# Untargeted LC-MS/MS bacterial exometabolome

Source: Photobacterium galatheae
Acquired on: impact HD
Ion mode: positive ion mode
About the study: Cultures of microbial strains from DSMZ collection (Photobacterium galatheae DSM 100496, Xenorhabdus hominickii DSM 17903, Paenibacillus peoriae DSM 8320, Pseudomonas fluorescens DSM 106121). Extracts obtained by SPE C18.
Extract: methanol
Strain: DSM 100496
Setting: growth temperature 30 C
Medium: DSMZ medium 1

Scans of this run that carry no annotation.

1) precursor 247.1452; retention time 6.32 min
124.0481 = 100
125.0496 = 12
148.0522 = 22
164.8929 = 6
165.0826 = 13
184.8624 = 9

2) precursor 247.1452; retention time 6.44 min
107.0161 = 8
124.0481 = 100
125.0511 = 10
148.0517 = 34
162.8732 = 7
162.9999 = 5
165.0790 = 12
184.8633 = 10

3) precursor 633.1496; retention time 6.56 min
149.0078 = 2
167.0247 = 2
184.8590 = 3
185.8635 = 1
223.0403 = 6
224.0365 = 3
225.0224 = 5
225.0364 = 5
226.0337 = 3
227.0240 = 2
282.0327 = 1
284.7981 = 2
284.9908 = 6
285.9970 = 3
286.9934 = 5
299.0465 = 3
300.0500 = 6
301.0443 = 5
302.0389 = 2
329.2325 = 3
346.7745 = 3
355.0540 = 6
356.0578 = 7
357.0582 = 9
358.0546 = 5
359.0704 = 2
361.0170 = 3
371.0926 = 2
372.0911 = 1
373.0866 = 4
374.0926 = 3
374.2975 = 1
381.1670 = 1
631.4991 = 1
633.1503 = 100

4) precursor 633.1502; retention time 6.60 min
91.0091 = 3
123.0017 = 5
167.0242 = 3
179.0413 = 3
184.8598 = 3
185.8623 = 3
189.0973 = 3
223.0380 = 7
224.0415 = 9
225.0204 = 7
226.0176 = 3
227.0160 = 5
284.9906 = 6
286.9878 = 4
291.1404 = 3
299.0551 = 4
300.0536 = 3
301.0456 = 5
303.0078 = 3
329.2293 = 24
330.2290 = 3
346.7682 = 4
355.0581 = 6
356.0584 = 10
357.0532 = 13
360.0175 = 4
361.0152 = 8
371.0868 = 4
405.2862 = 3
630.4093 = 3
630.5067 = 4
631.3204 = 3
631.3789 = 3
631.4388 = 4
631.4863 = 4
633.1499 = 100

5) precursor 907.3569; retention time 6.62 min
247.1424 = 1
515.1930 = 1
516.1966 = 1
708.4703 = 1
768.2911 = 1
886.3637 = 1
887.3788 = 1
907.3568 = 100

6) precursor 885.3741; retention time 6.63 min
119.0455 = 71
120.0478 = 6
357.1143 = 4
377.0419 = 9
455.0992 = 9
456.1091 = 4
495.1321 = 6
496.1319 = 4
571.1564 = 4
572.1760 = 6
649.2120 = 21
650.2169 = 8
689.2453 = 26
690.2501 = 14
691.2493 = 3
708.4559 = 4
729.2891 = 9
748.4977 = 4
767.2940 = 49
768.2953 = 36
769.2966 = 8
807.3278 = 34
808.3309 = 22
809.3231 = 5
885.3752 = 100

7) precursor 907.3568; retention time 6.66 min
124.0504 = 2
184.8630 = 2
247.1481 = 2
366.8027 = 2
519.2634 = 1
708.4653 = 3
726.5068 = 2
765.4667 = 3
886.3815 = 1
907.3555 = 100

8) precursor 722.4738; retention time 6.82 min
163.9789 = 7
181.9661 = 43
184.8573 = 6
199.9752 = 8
287.1820 = 4
401.1956 = 14
423.1808 = 7
480.2376 = 5
578.5262 = 4
665.4144 = 25
666.4197 = 9
685.4356 = 100
686.4414 = 21
722.4759 = 87

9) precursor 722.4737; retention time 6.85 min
163.9776 = 5
181.9659 = 44
184.8601 = 6
199.9799 = 5
287.1765 = 7
401.1971 = 9
423.1798 = 8
549.4917 = 4
665.4158 = 27
666.4191 = 4
685.4379 = 100
686.4454 = 22
703.4502 = 5
722.4735 = 92

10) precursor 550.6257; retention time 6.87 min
184.8618 = 7
185.8556 = 1
237.0806 = 1
266.8713 = 1
284.7981 = 1
295.8738 = 1
298.3244 = 1
323.1375 = 1
346.7759 = 3
461.8568 = 1
547.4401 = 1
548.2853 = 2
548.3403 = 1
548.6065 = 1
550.6278 = 100

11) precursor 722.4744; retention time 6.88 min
181.9663 = 30
184.8600 = 5
199.9790 = 6
401.1974 = 16
423.1784 = 15
480.2410 = 6
536.5099 = 5
549.4887 = 6
578.5194 = 9
665.4109 = 22
666.4114 = 4
685.4351 = 100
686.4423 = 19
722.4732 = 78

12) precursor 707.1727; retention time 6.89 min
104.9509 = 1
120.9258 = 2
135.0789 = 2
167.0272 = 1
184.8606 = 3
223.0400 = 3
225.0340 = 2
237.2029 = 1
284.8008 = 1
286.9926 = 3
297.0663 = 2
299.0451 = 2
300.0514 = 5
301.0450 = 3
355.0537 = 6
356.0584 = 3
357.0608 = 3
358.0530 = 3
359.0143 = 3
360.0130 = 1
361.0113 = 3
371.0912 = 2
373.0888 = 1
431.0758 = 2
446.7064 = 3
495.2597 = 2
549.4855 = 2
551.3198 = 3
557.4584 = 1
563.5070 = 4
564.5012 = 2
571.4703 = 2
607.3918 = 2
705.3824 = 2
705.4553 = 2
707.1708 = 100

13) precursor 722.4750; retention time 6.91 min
181.9672 = 39
346.7754 = 5
401.1984 = 9
423.1767 = 6
549.4842 = 4
665.4138 = 16
666.4186 = 6
683.4634 = 4
685.4379 = 100
686.4402 = 24
719.5475 = 4
722.4737 = 70

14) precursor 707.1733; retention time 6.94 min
120.9262 = 3
184.8594 = 8
217.0226 = 3
223.0373 = 3
225.0347 = 4
228.9655 = 4
237.0870 = 3
239.2135 = 3
279.1016 = 3
284.7980 = 3
346.7806 = 5
355.0572 = 8
356.0628 = 8
357.0561 = 6
361.0207 = 6
365.1260 = 4
373.0841 = 3
423.1873 = 3
495.2667 = 3
549.4897 = 4
551.3332 = 6
563.4929 = 5
607.3886 = 5
608.3969 = 7
663.4470 = 5
664.4501 = 3
705.3845 = 4
707.1727 = 100

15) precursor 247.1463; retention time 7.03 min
104.9535 = 5
124.0482 = 100
148.0527 = 34
165.0822 = 5
166.9778 = 5
184.8590 = 14

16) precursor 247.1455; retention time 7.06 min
80.8980 = 5
83.0125 = 6
124.0476 = 100
148.0512 = 20
149.0508 = 6
165.0847 = 15
184.8608 = 13
189.0867 = 7

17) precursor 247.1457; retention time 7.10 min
80.8986 = 10
83.0106 = 9
104.9490 = 5
108.0190 = 6
124.0473 = 100
148.0506 = 14
154.0386 = 4
165.0814 = 9
184.8589 = 19

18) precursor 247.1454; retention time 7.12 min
82.8948 = 4
104.9495 = 6
107.0187 = 10
124.0484 = 100
125.0512 = 8
148.0530 = 24
165.0820 = 8
184.8599 = 22

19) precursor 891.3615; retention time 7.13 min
184.8601 = 2
253.0814 = 1
269.8507 = 1
313.1815 = 1
366.8023 = 1
415.1358 = 4
416.1317 = 2
722.4644 = 1
800.3616 = 1
891.3626 = 100

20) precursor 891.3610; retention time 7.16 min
184.8588 = 1
415.1382 = 5
416.1338 = 1
499.1957 = 1
587.5507 = 1
668.5045 = 1
722.4730 = 1
774.5081 = 1
816.0714 = 1
891.3625 = 100

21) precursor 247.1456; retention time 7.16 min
80.8982 = 5
104.9497 = 14
107.0168 = 11
124.0485 = 100
125.0493 = 17
148.0528 = 29
165.0798 = 14
166.9769 = 7
184.8594 = 21
184.9547 = 5
186.8635 = 6

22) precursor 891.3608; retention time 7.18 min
119.0472 = 1
275.1250 = 1
351.2191 = 1
415.1367 = 5
416.1393 = 1
499.1921 = 1
500.2184 = 1
722.4760 = 1
723.4717 = 1
737.5125 = 1
891.3616 = 100

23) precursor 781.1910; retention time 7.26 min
181.9666 = 2
184.8599 = 4
186.9711 = 2
197.0582 = 2
223.0398 = 3
225.0389 = 3
228.9601 = 2
266.8698 = 3
284.7937 = 3
286.9980 = 2
299.0480 = 6
301.0400 = 3
355.0557 = 5
356.0569 = 4
357.0551 = 4
359.0223 = 4
360.0177 = 3
361.0159 = 4
372.0824 = 2
373.0851 = 2
404.7406 = 3
457.2302 = 2
519.2643 = 4
625.5192 = 4
722.4681 = 8
723.4938 = 8
781.1925 = 100

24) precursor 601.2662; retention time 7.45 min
184.8613 = 7
237.0892 = 6
519.2574 = 100
520.2610 = 20
521.2614 = 6
598.4884 = 5
599.3455 = 4
599.4954 = 5

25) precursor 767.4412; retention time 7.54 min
102.0835 = 5
184.8612 = 9
194.9751 = 7
198.9470 = 8
268.9796 = 4
366.8092 = 4
519.2639 = 7
685.4398 = 100
686.4399 = 40
687.4442 = 11
765.4234 = 7
765.4689 = 15

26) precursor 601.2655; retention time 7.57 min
184.8591 = 7
295.1367 = 5
337.0916 = 4
519.2579 = 100
520.2605 = 34
521.2661 = 7
599.5353 = 7

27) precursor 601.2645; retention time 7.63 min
184.8615 = 6
519.2585 = 100
520.2603 = 37
521.2621 = 7
599.5390 = 7

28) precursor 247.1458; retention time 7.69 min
65.9826 = 7
80.9012 = 6
83.0135 = 6
104.9479 = 9
107.0199 = 10
124.0477 = 100
125.0511 = 11
148.0543 = 18
162.9642 = 6
165.0804 = 9
166.9763 = 7
184.8602 = 10

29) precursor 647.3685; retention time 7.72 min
104.9493 = 2
115.0469 = 1
132.9519 = 1
137.0351 = 2
175.0057 = 1
176.0315 = 1
184.8639 = 2
186.9662 = 2
195.0730 = 1
337.0863 = 2
337.1903 = 1
349.2719 = 1
367.2921 = 1
459.1913 = 1
531.4290 = 1
587.5540 = 3
603.3985 = 1
608.4234 = 2
645.3574 = 2
645.4340 = 1
645.4675 = 1
645.5241 = 4
647.3666 = 100

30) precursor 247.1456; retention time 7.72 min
80.8998 = 8
107.0190 = 4
124.0490 = 100
125.0522 = 4
148.0536 = 26
149.0595 = 4
184.8584 = 10
189.0847 = 6
